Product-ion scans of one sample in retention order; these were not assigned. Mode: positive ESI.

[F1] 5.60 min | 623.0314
Very strong [> 50 %]: 540.0058 623.0322
Strong [20–50 %]: 477.9883 558.0148 475.9942 455.9865
Medium [5–20 %]: 393.9645 413.9679 541.0072 415.9674 331.9483 289.9417 351.9619 373.9645

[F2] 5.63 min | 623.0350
Very strong [> 50 %]: 540.0049 623.0306
Strong [20–50 %]: 477.9859 558.0132 475.9950 393.9724
Medium [5–20 %]: 455.9894 413.9763 415.9728 351.9587 331.9483 541.0048 457.9694 289.9405

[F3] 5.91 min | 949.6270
Very strong [> 50 %]: 496.3372
Strong [20–50 %]: 184.0705 497.3408
Medium [5–20 %]: 104.1017 478.3307
Weak [≤ 5 %]: 518.3192 498.3463 313.2731 185.0757

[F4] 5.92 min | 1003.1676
Very strong [> 50 %]: 496.3375
Strong [20–50 %]: 497.3440 518.3218
Medium [5–20 %]: 184.0707 498.3457 367.3329 385.3456 508.3398 104.1021 991.6685 519.3237 498.2890
Weak [≤ 5 %]: 992.6771 386.3417

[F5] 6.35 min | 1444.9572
Very strong [> 50 %]: 482.3209
Strong [20–50 %]: 483.3246
Medium [5–20 %]: 963.6375 964.6414 464.3117
Weak [≤ 5 %]: 484.3286 341.3026 965.6451

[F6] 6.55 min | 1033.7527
Very strong [> 50 %]: 510.3900
Strong [20–50 %]: 524.3699 511.3932 104.1017
Medium [5–20 %]: 184.0710 525.3746 1033.7617
Weak [≤ 5 %]: 512.3981 546.3568 506.3597 532.3766

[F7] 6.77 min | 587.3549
Very strong [> 50 %]: 261.0384 98.9800 109.0237
Strong [20–50 %]: 155.0113 333.2356
Medium [5–20 %]: 262.0384 127.0348 163.0546 425.3084 148.0004 184.0680 327.3084 154.9930 279.1944

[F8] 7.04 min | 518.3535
Very strong [> 50 %]: 475.3157
Strong [20–50 %]: 476.3210
Medium [5–20 %]: 457.3034 184.0697 459.2472 395.3421 145.9822 104.0993 313.2751 475.2087 460.2463
Weak [≤ 5 %]: 459.1807 396.3405 176.9902

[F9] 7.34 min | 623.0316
Very strong [> 50 %]: 540.0033 623.0323
Strong [20–50 %]: 477.9866 558.0164 475.9909 455.9914
Medium [5–20 %]: 415.9657 393.9719 331.9545 413.9764 289.9406 351.9591 541.0186 457.9928

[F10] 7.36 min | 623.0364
Very strong [> 50 %]: 623.0326 540.0060
Strong [20–50 %]: 477.9904 558.0189 475.9951 455.9852
Medium [5–20 %]: 393.9727 415.9721 413.9760 290.9258 541.0103 331.9548 351.9521 478.9705

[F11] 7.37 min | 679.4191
Very strong [> 50 %]: 679.4238 375.2208
Strong [20–50 %]: 351.2278 349.2017
Medium [5–20 %]: 184.0674 373.2098 376.2310 375.1804 325.2044 350.2156 349.0599 374.2305 544.2916 376.1984

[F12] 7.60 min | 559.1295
Very strong [> 50 %]: 559.1292
Medium [5–20 %]: 357.0667 301.0576 225.0441
Weak [≤ 5 %]: 223.0600 227.0372 287.0054 299.0603 300.0600 226.0422 358.0639 285.0069 224.0609 355.0682

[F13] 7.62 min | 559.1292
Very strong [> 50 %]: 559.1280
Medium [5–20 %]: 225.0454 301.0559 357.0646 223.0603 227.0386
Weak [≤ 5 %]: 299.0600 226.0423 287.0022 300.0607 224.0598 358.0675 285.0079 356.0679

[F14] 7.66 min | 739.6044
Very strong [> 50 %]: 381.2958
Strong [20–50 %]: 184.0704 382.2996
Medium [5–20 %]: 185.0738 186.0773
Weak [≤ 5 %]: 383.2976 377.2384 381.1856 146.9760 385.2302 299.0587 140.0592 379.2545 382.1917

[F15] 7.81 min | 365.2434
Very strong [> 50 %]: 149.0189 159.1145 145.0974
Strong [20–50 %]: 133.0931 105.0660 147.1099 95.0774 199.1439
Medium [5–20 %]: 131.0768 171.1129 227.1807 219.2058 365.2472 150.0209

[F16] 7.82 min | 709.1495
Very strong [> 50 %]: 709.1483
Medium [5–20 %]: 184.0695 223.0653 299.0582
Weak [≤ 5 %]: 355.0747 301.0554 356.0640 357.0633 225.0476 226.0389 359.0287 707.1566 300.0624 227.0405

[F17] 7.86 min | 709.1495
Very strong [> 50 %]: 709.1462
Medium [5–20 %]: 357.0641
Weak [≤ 5 %]: 184.0693 356.0690 299.0581 223.0587 355.0710 358.0705 225.0378 707.1907 301.0479 360.0284 300.0624 286.0114

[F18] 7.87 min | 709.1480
Very strong [> 50 %]: 709.1469
Medium [5–20 %]: 184.0723
Weak [≤ 5 %]: 355.0707 356.0667 223.0645 301.0595 357.0652 360.0197 358.0634 224.0663 361.0289 185.0703 299.0576 300.0672

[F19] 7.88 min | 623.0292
Very strong [> 50 %]: 540.0073 623.0327
Strong [20–50 %]: 477.9893 558.0154 475.9868 455.9850 393.9729
Medium [5–20 %]: 413.9840 541.0093 331.9584 415.9702 457.9914 184.2032 274.9372

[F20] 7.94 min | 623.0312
Very strong [> 50 %]: 540.0048 623.0275
Strong [20–50 %]: 477.9808 558.0137 475.9849
Medium [5–20 %]: 413.9785 415.9730 455.9806 393.9675 415.9358 541.0176 351.9597 393.9365 269.9404

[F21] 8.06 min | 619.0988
Very strong [> 50 %]: 619.0996
Strong [20–50 %]: 540.0066 477.9885
Medium [5–20 %]: 558.0240 393.9704 475.9966 331.9490 455.9850 415.9730 413.9867 351.9532
Weak [≤ 5 %]: 540.9932 353.9553 411.9888

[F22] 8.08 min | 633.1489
Very strong [> 50 %]: 633.1488
Weak [≤ 5 %]: 357.0666 223.0616 301.0569 225.0531 355.0667 356.0682 299.0604 287.0064 358.0677 361.0243 285.0073 286.0092 300.0585

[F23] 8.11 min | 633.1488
Very strong [> 50 %]: 633.1490
Weak [≤ 5 %]: 357.0669 301.0553 299.0594 223.0612 356.0685 355.0674 225.0443 358.0668 285.0086 300.0588 287.0060 361.0248 227.0361

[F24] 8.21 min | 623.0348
Very strong [> 50 %]: 540.0026 623.0289
Strong [20–50 %]: 477.9934 558.0178 475.9917 331.9547 455.9846 393.9718
Medium [5–20 %]: 413.9744 351.9588 415.9656 329.9556 541.0187 477.9348

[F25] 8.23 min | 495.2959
Very strong [> 50 %]: 495.2968
Strong [20–50 %]: 184.0686
Weak [≤ 5 %]: 185.0716 104.0952 382.3628 270.2947 184.8829 313.2861 124.9981 492.4333 158.9555 356.1981 268.2609 95.0800

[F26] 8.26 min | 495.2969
Very strong [> 50 %]: 184.0716 495.2996
Medium [5–20 %]: 104.1015 313.2834 270.3254 105.0663 185.0744
Weak [≤ 5 %]: 369.1157 476.4305 382.3670 493.3314 175.0804 326.9978 104.0796

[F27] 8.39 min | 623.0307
Very strong [> 50 %]: 623.0347 540.0092
Strong [20–50 %]: 477.9892 558.0203 413.9742 455.9702 415.9733 475.9810 393.9722 351.9588
Medium [5–20 %]: 331.9556 329.9503 289.9382 620.5699

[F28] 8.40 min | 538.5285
Very strong [> 50 %]: 538.5313
Medium [5–20 %]: 147.9937 535.3825 104.1012 184.0499 311.2972
Weak [≤ 5 %]: 283.2593 536.5312 223.0597 105.0903 147.9751 200.9571 284.9908 256.2586

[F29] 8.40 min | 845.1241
Very strong [> 50 %]: 845.1147 843.1354
Strong [20–50 %]: 184.0700
Medium [5–20 %]: 843.0634 441.2995 185.0717 164.9960 577.5176 146.9798 200.9447 784.5236 783.5640 184.0380 841.2133

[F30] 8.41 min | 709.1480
Very strong [> 50 %]: 709.1530
Strong [20–50 %]: 707.1657
Medium [5–20 %]: 167.0545 184.0681 707.0555 528.4709
Weak [≤ 5 %]: 707.5015 529.4700 528.4233 123.1046 643.9595 707.6436 284.2578 344.9614

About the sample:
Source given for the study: animalia
Acquired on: maXis
Preparation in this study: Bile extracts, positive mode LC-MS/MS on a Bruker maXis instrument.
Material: bile
Method: positive mode LC-MS/MS, maXis
Dataset: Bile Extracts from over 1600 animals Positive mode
